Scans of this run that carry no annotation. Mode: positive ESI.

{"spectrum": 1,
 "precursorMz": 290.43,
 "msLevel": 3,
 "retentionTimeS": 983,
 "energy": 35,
 "peak_list": [[163.311, 526], [243.265, 532], [245.088, 394], [272.967, 999]]}

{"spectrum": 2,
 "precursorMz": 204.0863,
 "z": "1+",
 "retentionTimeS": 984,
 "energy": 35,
 "peak_list": [[59.996, 12], [83.948, 24], [95.933, 152], [96.963, 19], [110.043, 17], [113.917, 570], [125.965, 280], [127.003, 29], [138.020, 260], [143.956, 119], [145.030, 43], [150.012, 76], [155.954, 232], [162.012, 29], [168.005, 999], [185.970, 458], [187.030, 14]]}

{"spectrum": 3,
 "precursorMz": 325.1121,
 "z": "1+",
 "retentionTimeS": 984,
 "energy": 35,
 "peak_list": [[135.017, 19], [162.939, 48], [164.938, 116], [211.175, 20], [214.952, 43], [218.868, 17], [229.149, 37], [230.884, 16], [232.971, 19], [237.085, 19], [242.942, 55], [249.079, 102], [251.008, 53], [253.113, 106], [255.118, 121], [258.899, 91], [260.920, 134], [263.279, 19], [266.829, 31], [271.178, 89], [272.927, 169], [281.207, 88], [285.236, 116], [290.884, 999], [299.227, 27], [307.249, 20], [309.008, 632], [317.889, 23]]}

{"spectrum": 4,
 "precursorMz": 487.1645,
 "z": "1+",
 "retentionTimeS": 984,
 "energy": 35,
 "peak_list": [[165.209, 15], [182.215, 24], [185.932, 24], [271.004, 58], [271.944, 74], [288.907, 165], [289.894, 193], [306.366, 19], [308.189, 30], [317.258, 16], [324.972, 486], [326.098, 999], [336.831, 16], [343.197, 44], [356.376, 20], [362.363, 30], [363.024, 14], [372.984, 24], [379.342, 16], [389.469, 14], [407.167, 21], [408.289, 33], [417.105, 24], [442.172, 27], [451.299, 66], [452.181, 84], [469.455, 168], [470.376, 235]]}

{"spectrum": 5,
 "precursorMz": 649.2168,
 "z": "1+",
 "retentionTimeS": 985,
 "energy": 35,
 "peak_list": [[224.036, 61], [229.137, 35], [235.134, 73], [246.899, 118], [257.870, 50], [270.882, 50], [272.141, 366], [289.919, 247], [307.077, 86], [314.150, 72], [324.363, 100], [325.230, 999], [326.082, 419], [435.793, 68], [487.956, 272], [613.959, 262], [621.666, 206], [631.571, 164], [632.498, 128]]}

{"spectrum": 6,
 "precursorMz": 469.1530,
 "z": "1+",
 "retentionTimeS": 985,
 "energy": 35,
 "peak_list": [[252.179, 72], [253.064, 19], [256.941, 27], [271.082, 177], [277.048, 12], [279.110, 27], [288.825, 430], [295.242, 68], [297.717, 46], [307.008, 459], [324.895, 999], [325.659, 16], [337.204, 27], [349.093, 56], [379.048, 36], [385.217, 20], [388.314, 34], [396.869, 66], [402.791, 26], [409.176, 56], [415.122, 52], [433.114, 415], [441.119, 26], [451.071, 937], [452.370, 35], [460.110, 168]]}

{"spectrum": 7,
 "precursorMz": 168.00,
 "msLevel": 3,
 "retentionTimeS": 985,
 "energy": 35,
 "peak_list": [[96.016, 48], [96.992, 13], [98.123, 21], [107.899, 15], [109.964, 999], [121.881, 116], [124.027, 30], [124.971, 21], [125.954, 609], [126.876, 105], [137.992, 274], [139.991, 46], [142.052, 27], [149.945, 499]]}

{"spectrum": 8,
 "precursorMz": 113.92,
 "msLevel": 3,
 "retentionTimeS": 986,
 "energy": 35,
 "peak_list": [[95.976, 999]]}

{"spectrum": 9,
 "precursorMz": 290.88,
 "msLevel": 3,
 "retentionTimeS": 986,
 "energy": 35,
 "peak_list": [[146.626, 171], [155.224, 172], [177.110, 148], [200.066, 674], [242.869, 113], [245.061, 210], [255.038, 743], [271.013, 999], [273.048, 298]]}

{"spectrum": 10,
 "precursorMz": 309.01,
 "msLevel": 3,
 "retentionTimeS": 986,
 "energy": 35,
 "peak_list": [[130.996, 52], [156.020, 30], [168.884, 121], [171.138, 65], [183.333, 34], [184.904, 30], [191.265, 34], [192.840, 47], [200.358, 87], [203.198, 149], [209.316, 77], [214.087, 63], [216.981, 208], [218.962, 155], [221.903, 70], [225.134, 62], [239.147, 66], [247.195, 61], [248.201, 58], [249.094, 30], [253.229, 62], [261.162, 142], [263.293, 195], [267.273, 37], [273.242, 403], [280.191, 37], [281.160, 331], [291.150, 999]]}

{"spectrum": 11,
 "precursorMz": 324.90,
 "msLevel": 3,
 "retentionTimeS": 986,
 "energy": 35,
 "peak_list": [[270.900, 999], [288.792, 979]]}

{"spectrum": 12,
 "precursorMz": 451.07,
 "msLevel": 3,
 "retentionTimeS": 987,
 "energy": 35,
 "peak_list": [[348.491, 933], [359.089, 586], [385.088, 178], [387.079, 344], [397.262, 466], [410.517, 464], [414.954, 284], [418.474, 999], [433.138, 508]]}

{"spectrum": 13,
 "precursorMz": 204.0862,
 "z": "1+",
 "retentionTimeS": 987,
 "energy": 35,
 "peak_list": [[59.892, 14], [83.918, 47], [95.893, 132], [96.918, 29], [107.940, 10], [110.043, 22], [113.886, 533], [125.949, 248], [126.964, 29], [138.010, 278], [144.004, 121], [144.987, 35], [149.904, 68], [155.958, 189], [162.077, 26], [162.910, 10], [167.939, 999], [185.971, 459], [187.087, 11]]}

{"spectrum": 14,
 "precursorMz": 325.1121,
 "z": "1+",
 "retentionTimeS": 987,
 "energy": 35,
 "peak_list": [[114.866, 13], [126.932, 49], [145.825, 16], [147.012, 41], [162.977, 54], [213.146, 21], [217.009, 19], [218.983, 22], [224.824, 20], [231.034, 15], [242.264, 13], [242.968, 16], [249.034, 43], [253.089, 43], [255.159, 53], [258.945, 34], [260.182, 39], [260.910, 101], [267.189, 22], [270.316, 22], [271.141, 52], [273.181, 262], [288.345, 32], [288.982, 110], [290.826, 999], [299.348, 13], [306.917, 22], [309.102, 258]]}

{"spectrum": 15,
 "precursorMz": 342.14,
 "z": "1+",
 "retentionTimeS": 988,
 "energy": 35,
 "peak_list": [[127.030, 25], [144.912, 44], [162.917, 80], [180.093, 11], [180.966, 17], [198.002, 13], [214.789, 16], [225.813, 10], [232.243, 34], [246.923, 62], [252.178, 55], [253.146, 16], [260.119, 20], [271.042, 165], [279.974, 40], [282.171, 23], [288.065, 48], [288.807, 613], [306.092, 25], [307.079, 111], [308.287, 13], [312.139, 17], [313.053, 11], [314.171, 19], [325.090, 999]]}

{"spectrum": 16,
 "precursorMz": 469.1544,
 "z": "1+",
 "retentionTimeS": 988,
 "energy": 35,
 "peak_list": [[144.997, 82], [219.791, 60], [241.276, 54], [258.787, 130], [271.120, 83], [274.158, 22], [282.919, 28], [289.185, 134], [304.299, 29], [306.133, 136], [307.067, 502], [324.958, 382], [340.283, 22], [369.181, 22], [380.290, 97], [385.157, 24], [391.288, 46], [395.864, 37], [397.186, 35], [397.859, 29], [403.248, 30], [409.293, 60], [415.138, 81], [423.121, 24], [424.353, 26], [432.957, 218], [451.141, 999], [460.413, 244]]}

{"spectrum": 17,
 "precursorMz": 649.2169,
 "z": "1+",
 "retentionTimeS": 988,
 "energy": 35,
 "peak_list": [[208.059, 205], [235.142, 387], [270.892, 98], [289.106, 520], [289.958, 413], [325.302, 501], [326.018, 342], [430.477, 288], [479.310, 780], [487.680, 530], [505.856, 72], [583.417, 195], [595.955, 125], [614.007, 198], [631.542, 999], [632.459, 469]]}

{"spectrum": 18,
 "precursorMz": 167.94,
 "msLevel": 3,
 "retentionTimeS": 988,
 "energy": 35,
 "peak_list": [[69.102, 24], [96.869, 12], [99.046, 26], [107.839, 24], [109.958, 999], [122.102, 65], [124.041, 48], [125.994, 696], [127.062, 41], [137.974, 340], [139.761, 26], [150.001, 568]]}

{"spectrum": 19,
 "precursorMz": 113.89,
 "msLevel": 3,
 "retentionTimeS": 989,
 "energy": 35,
 "peak_list": [[95.932, 999]]}

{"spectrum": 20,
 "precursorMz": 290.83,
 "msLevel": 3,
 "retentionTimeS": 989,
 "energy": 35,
 "peak_list": [[116.629, 414], [156.027, 115], [181.133, 233], [196.882, 141], [217.129, 258], [243.153, 193], [263.396, 311], [271.180, 456], [272.976, 999]]}

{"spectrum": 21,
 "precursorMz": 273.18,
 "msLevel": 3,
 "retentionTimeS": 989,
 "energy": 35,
 "peak_list": [[135.137, 684], [143.299, 574], [161.978, 174], [174.006, 128], [182.962, 105], [192.905, 348], [195.109, 445], [200.931, 198], [203.053, 175], [213.186, 329], [243.061, 999], [244.931, 222], [255.276, 399]]}

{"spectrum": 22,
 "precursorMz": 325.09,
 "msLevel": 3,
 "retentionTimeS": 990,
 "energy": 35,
 "peak_list": [[166.162, 33], [199.271, 42], [217.027, 23], [229.064, 94], [247.108, 25], [249.459, 28], [252.815, 93], [258.795, 183], [270.774, 83], [288.888, 999], [306.812, 21]]}

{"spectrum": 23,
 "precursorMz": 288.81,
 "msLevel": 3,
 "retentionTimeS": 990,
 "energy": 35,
 "peak_list": [[127.137, 516], [271.342, 999]]}

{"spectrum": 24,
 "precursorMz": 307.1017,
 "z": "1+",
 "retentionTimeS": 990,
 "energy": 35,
 "peak_list": [[116.995, 18], [126.973, 82], [128.954, 20], [145.018, 149], [153.059, 20], [157.001, 21], [160.881, 26], [162.843, 98], [180.999, 20], [189.056, 20], [199.064, 73], [205.088, 18], [211.107, 45], [217.067, 22], [219.018, 31], [225.072, 34], [229.039, 100], [232.963, 26], [240.990, 93], [243.232, 56], [247.116, 47], [253.063, 78], [259.069, 24], [261.115, 141], [271.114, 440], [276.896, 22], [279.036, 46], [289.013, 999]]}

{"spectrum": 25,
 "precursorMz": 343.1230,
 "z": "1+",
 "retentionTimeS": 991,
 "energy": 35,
 "peak_list": [[127.052, 51], [156.993, 21], [163.035, 25], [180.067, 17], [180.915, 60], [186.968, 21], [193.035, 43], [198.888, 126], [217.017, 43], [229.004, 35], [241.040, 49], [249.124, 15], [253.014, 106], [258.888, 188], [259.877, 23], [261.238, 20], [271.048, 182], [271.995, 26], [277.104, 21], [283.133, 20], [288.270, 47], [289.049, 391], [290.128, 123], [294.865, 16], [297.167, 20], [307.052, 209], [324.991, 999], [326.084, 315]]}

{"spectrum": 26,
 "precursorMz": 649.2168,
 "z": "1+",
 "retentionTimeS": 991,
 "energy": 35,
 "peak_list": [[193.830, 641], [258.294, 82], [289.083, 803], [289.890, 132], [307.999, 141], [324.903, 999], [325.731, 508], [487.174, 947], [487.775, 248], [565.890, 232], [568.509, 672], [585.675, 74], [631.877, 852]]}

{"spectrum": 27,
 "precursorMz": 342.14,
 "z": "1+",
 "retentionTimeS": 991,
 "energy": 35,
 "peak_list": [[126.927, 26], [144.942, 47], [180.063, 24], [192.216, 12], [196.253, 10], [227.205, 15], [228.850, 19], [252.194, 32], [258.836, 45], [270.832, 26], [288.853, 539], [298.122, 28], [306.954, 107], [313.273, 11], [323.094, 50], [324.217, 113], [325.025, 999]]}

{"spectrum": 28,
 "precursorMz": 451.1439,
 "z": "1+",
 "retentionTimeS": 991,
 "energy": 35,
 "peak_list": [[127.108, 48], [163.031, 57], [185.118, 57], [192.910, 46], [213.205, 45], [241.038, 131], [252.258, 50], [252.942, 138], [259.117, 109], [263.245, 60], [271.057, 709], [280.210, 98], [288.960, 999], [307.233, 163], [325.024, 347], [334.795, 90], [343.106, 51], [348.870, 61], [361.129, 314], [373.230, 99], [385.041, 145], [387.125, 47], [391.100, 83], [396.917, 186], [408.083, 47], [415.180, 470], [432.429, 332], [433.254, 805]]}

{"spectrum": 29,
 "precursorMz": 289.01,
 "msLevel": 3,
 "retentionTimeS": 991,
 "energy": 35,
 "peak_list": [[126.914, 46], [129.024, 57], [145.017, 32], [156.950, 99], [173.144, 53], [177.136, 44], [179.075, 42], [181.002, 66], [183.067, 33], [189.422, 31], [192.678, 44], [199.156, 63], [202.825, 78], [210.981, 125], [217.139, 43], [223.259, 38], [225.153, 212], [228.656, 59], [229.264, 38], [232.876, 57], [235.000, 41], [241.109, 155], [243.186, 115], [247.157, 59], [253.044, 510], [258.850, 32], [261.005, 70], [271.113, 999]]}

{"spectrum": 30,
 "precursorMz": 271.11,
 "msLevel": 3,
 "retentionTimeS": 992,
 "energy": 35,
 "peak_list": [[108.890, 329], [119.056, 125], [123.232, 243], [126.875, 393], [138.838, 188], [151.238, 320], [165.168, 278], [167.063, 165], [178.978, 205], [181.027, 194], [186.894, 282], [189.363, 172], [194.929, 335], [199.145, 242], [206.912, 180], [210.716, 644], [212.971, 198], [225.121, 600], [226.251, 114], [235.075, 490], [241.234, 578], [243.201, 999], [252.859, 724]]}

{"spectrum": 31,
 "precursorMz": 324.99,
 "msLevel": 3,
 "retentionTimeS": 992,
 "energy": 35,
 "peak_list": [[163.189, 351], [244.859, 550], [267.222, 228], [270.974, 799], [279.314, 250], [281.185, 107], [283.325, 540], [295.055, 310], [297.011, 275], [307.160, 703], [310.223, 999]]}

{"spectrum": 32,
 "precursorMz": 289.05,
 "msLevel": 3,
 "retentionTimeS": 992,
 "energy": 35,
 "peak_list": [[202.130, 134], [204.990, 198], [211.011, 182], [259.232, 210], [270.948, 999]]}

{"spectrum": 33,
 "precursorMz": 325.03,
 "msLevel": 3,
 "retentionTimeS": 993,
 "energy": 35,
 "peak_list": [[144.654, 40], [222.820, 91], [240.639, 136], [258.357, 55], [259.208, 90], [271.122, 227], [289.068, 999]]}

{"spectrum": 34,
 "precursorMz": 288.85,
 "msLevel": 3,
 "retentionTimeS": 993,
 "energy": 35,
 "peak_list": [[164.982, 999], [182.740, 496], [252.773, 281], [270.997, 835]]}

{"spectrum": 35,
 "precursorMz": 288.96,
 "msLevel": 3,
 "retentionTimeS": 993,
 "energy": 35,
 "peak_list": [[96.970, 457], [108.821, 144], [153.008, 527], [197.221, 311], [208.098, 480], [223.102, 999]]}

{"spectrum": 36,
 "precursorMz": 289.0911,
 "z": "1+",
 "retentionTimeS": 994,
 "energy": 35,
 "peak_list": [[108.957, 39], [110.841, 18], [117.011, 20], [126.977, 443], [144.956, 128], [153.058, 20], [165.084, 27], [169.051, 43], [180.950, 27], [187.031, 21], [193.028, 69], [194.909, 22], [199.068, 68], [201.017, 19], [206.988, 31], [210.978, 102], [217.027, 21], [222.985, 100], [224.985, 80], [229.051, 54], [235.163, 57], [241.042, 68], [242.980, 109], [252.974, 385], [259.149, 24], [261.124, 115], [271.034, 999], [280.096, 52]]}

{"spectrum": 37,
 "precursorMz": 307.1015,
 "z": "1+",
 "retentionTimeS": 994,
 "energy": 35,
 "peak_list": [[127.066, 43], [144.942, 112], [150.977, 30], [163.011, 123], [173.103, 32], [181.064, 30], [182.778, 32], [199.009, 145], [211.021, 46], [217.049, 70], [218.898, 33], [225.052, 67], [229.113, 87], [231.016, 25], [233.168, 26], [241.031, 94], [243.154, 93], [246.293, 37], [247.146, 41], [253.123, 65], [258.945, 105], [261.006, 185], [265.193, 36], [269.817, 41], [271.065, 607], [279.118, 160], [289.005, 999], [289.857, 29]]}

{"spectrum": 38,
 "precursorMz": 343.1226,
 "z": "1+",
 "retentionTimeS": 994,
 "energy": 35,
 "peak_list": [[143.011, 42], [174.799, 69], [180.922, 47], [194.822, 66], [199.013, 180], [216.980, 76], [228.904, 238], [235.094, 80], [237.164, 73], [241.072, 114], [242.977, 87], [253.024, 56], [254.199, 63], [257.912, 55], [259.279, 351], [271.106, 423], [275.159, 63], [279.189, 62], [284.310, 35], [289.040, 371], [290.016, 186], [293.147, 45], [301.150, 55], [307.039, 343], [307.878, 82], [315.268, 108], [324.944, 999], [325.901, 569]]}

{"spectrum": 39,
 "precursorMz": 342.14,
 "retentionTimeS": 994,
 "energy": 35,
 "peak_list": [[144.847, 14], [162.842, 59], [179.889, 32], [252.917, 57], [258.161, 22], [258.959, 52], [271.101, 82], [283.698, 11], [287.219, 18], [289.008, 292], [307.031, 58], [314.239, 14], [324.925, 999]]}

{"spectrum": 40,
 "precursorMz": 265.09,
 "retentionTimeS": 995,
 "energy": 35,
 "peak_list": [[137.099, 50], [179.050, 80], [189.054, 112], [200.861, 133], [203.040, 62], [205.000, 107], [219.080, 292], [229.142, 310], [235.180, 38], [237.006, 271], [247.069, 999], [248.191, 68], [249.162, 29]]}

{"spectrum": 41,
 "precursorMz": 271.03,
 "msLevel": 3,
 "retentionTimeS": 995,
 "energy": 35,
 "peak_list": [[97.156, 67], [98.955, 50], [108.862, 98], [111.003, 50], [125.261, 57], [126.979, 154], [147.136, 185], [149.061, 81], [158.926, 59], [165.074, 65], [166.915, 135], [173.045, 134], [174.982, 90], [185.301, 211], [199.156, 378], [202.993, 56], [205.038, 79], [207.055, 220], [210.865, 231], [215.259, 124], [223.012, 164], [225.097, 190], [228.875, 109], [229.690, 103], [235.151, 241], [241.139, 185], [243.151, 235], [253.090, 999]]}

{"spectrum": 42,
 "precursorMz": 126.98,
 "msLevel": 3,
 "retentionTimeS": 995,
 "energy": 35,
 "peak_list": [[98.852, 517], [108.761, 999]]}

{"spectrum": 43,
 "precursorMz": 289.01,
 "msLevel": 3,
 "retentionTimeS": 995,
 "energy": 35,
 "peak_list": [[108.871, 65], [111.089, 72], [114.735, 84], [129.165, 203], [135.263, 56], [143.220, 53], [144.904, 72], [153.086, 106], [165.136, 68], [167.013, 104], [173.048, 89], [183.286, 68], [187.202, 190], [199.072, 82], [201.134, 53], [206.912, 255], [211.041, 76], [217.128, 112], [225.069, 221], [227.236, 82], [229.162, 298], [241.163, 103], [243.048, 234], [244.786, 53], [247.172, 200], [253.139, 373], [261.026, 216], [271.124, 999]]}

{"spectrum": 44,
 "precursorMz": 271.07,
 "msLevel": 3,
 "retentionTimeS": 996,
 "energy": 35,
 "peak_list": [[120.577, 61], [123.084, 31], [126.963, 79], [129.277, 66], [133.134, 82], [134.981, 65], [151.207, 35], [161.011, 125], [173.063, 105], [180.928, 84], [183.015, 49], [187.108, 30], [189.134, 228], [192.900, 28], [194.780, 139], [196.935, 56], [199.249, 100], [201.123, 40], [206.736, 72], [211.178, 52], [215.004, 105], [216.974, 67], [223.245, 80], [225.217, 161], [234.944, 282], [241.006, 715], [243.189, 287], [253.161, 999]]}

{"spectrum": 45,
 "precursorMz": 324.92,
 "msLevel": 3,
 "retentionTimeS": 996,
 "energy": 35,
 "peak_list": [[126.121, 60], [154.116, 76], [206.251, 115], [240.817, 125], [267.087, 126], [270.985, 64], [288.962, 999]]}

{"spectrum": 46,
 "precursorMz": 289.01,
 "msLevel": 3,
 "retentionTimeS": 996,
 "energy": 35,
 "peak_list": [[127.063, 681], [153.159, 363], [253.214, 627], [271.021, 999]]}

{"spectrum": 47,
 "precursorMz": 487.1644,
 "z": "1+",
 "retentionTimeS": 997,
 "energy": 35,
 "peak_list": [[145.032, 21], [162.895, 30], [229.003, 13], [252.816, 18], [259.208, 17], [271.101, 73], [288.111, 27], [288.933, 165], [307.072, 65], [324.937, 999], [409.227, 16], [415.272, 13], [428.435, 18], [451.227, 36], [459.255, 14], [468.694, 52], [469.365, 64]]}

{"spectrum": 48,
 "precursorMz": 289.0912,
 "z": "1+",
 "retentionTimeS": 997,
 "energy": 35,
 "peak_list": [[98.986, 34], [108.899, 59], [111.008, 47], [116.976, 55], [126.919, 394], [144.930, 183], [150.878, 36], [156.817, 41], [162.959, 76], [169.015, 45], [181.009, 57], [193.053, 52], [198.962, 56], [204.774, 36], [207.023, 55], [211.064, 98], [215.081, 35], [217.079, 41], [223.016, 161], [225.139, 77], [227.024, 40], [229.225, 78], [235.167, 45], [241.070, 82], [243.027, 137], [252.954, 496], [260.980, 53], [271.059, 999]]}

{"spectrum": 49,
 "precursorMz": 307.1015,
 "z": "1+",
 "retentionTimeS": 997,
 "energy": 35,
 "peak_list": [[126.980, 53], [128.999, 22], [144.897, 137], [150.981, 22], [153.001, 22], [162.921, 85], [189.028, 21], [199.040, 80], [200.988, 23], [205.047, 26], [211.012, 49], [217.160, 27], [218.996, 25], [222.983, 22], [225.066, 65], [229.061, 109], [235.037, 23], [241.103, 127], [243.077, 92], [246.217, 21], [247.053, 49], [253.082, 88], [259.028, 43], [260.979, 112], [264.952, 32], [271.056, 416], [279.087, 101], [288.971, 999]]}

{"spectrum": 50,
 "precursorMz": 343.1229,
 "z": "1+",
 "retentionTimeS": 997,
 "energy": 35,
 "peak_list": [[147.089, 130], [148.912, 138], [162.990, 198], [165.075, 107], [180.859, 286], [182.068, 183], [186.945, 106], [188.194, 115], [192.196, 118], [207.933, 77], [216.986, 185], [239.167, 98], [241.252, 81], [253.205, 96], [259.254, 146], [263.169, 138], [268.221, 87], [268.978, 176], [271.123, 238], [277.064, 325], [287.263, 224], [288.969, 492], [300.961, 93], [307.113, 268], [307.718, 102], [312.288, 156], [325.101, 999], [328.122, 77]]}

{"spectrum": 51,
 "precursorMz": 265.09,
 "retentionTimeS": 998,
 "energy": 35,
 "peak_list": [[103.063, 60], [108.951, 41], [114.949, 28], [122.969, 15], [145.048, 41], [151.013, 19], [161.105, 30], [163.165, 79], [176.967, 22], [183.185, 33], [187.230, 19], [203.020, 15], [207.061, 135], [208.113, 24], [209.090, 65], [210.762, 124], [217.075, 52], [218.879, 100], [221.182, 134], [229.177, 675], [235.012, 57], [236.918, 98], [247.081, 999]]}

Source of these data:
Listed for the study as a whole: food metagenome, blank sample
MS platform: LTQ-FT (Thermo Fisher Scientific)
Sample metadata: food: Honey; organism: food metagenome
Dataset: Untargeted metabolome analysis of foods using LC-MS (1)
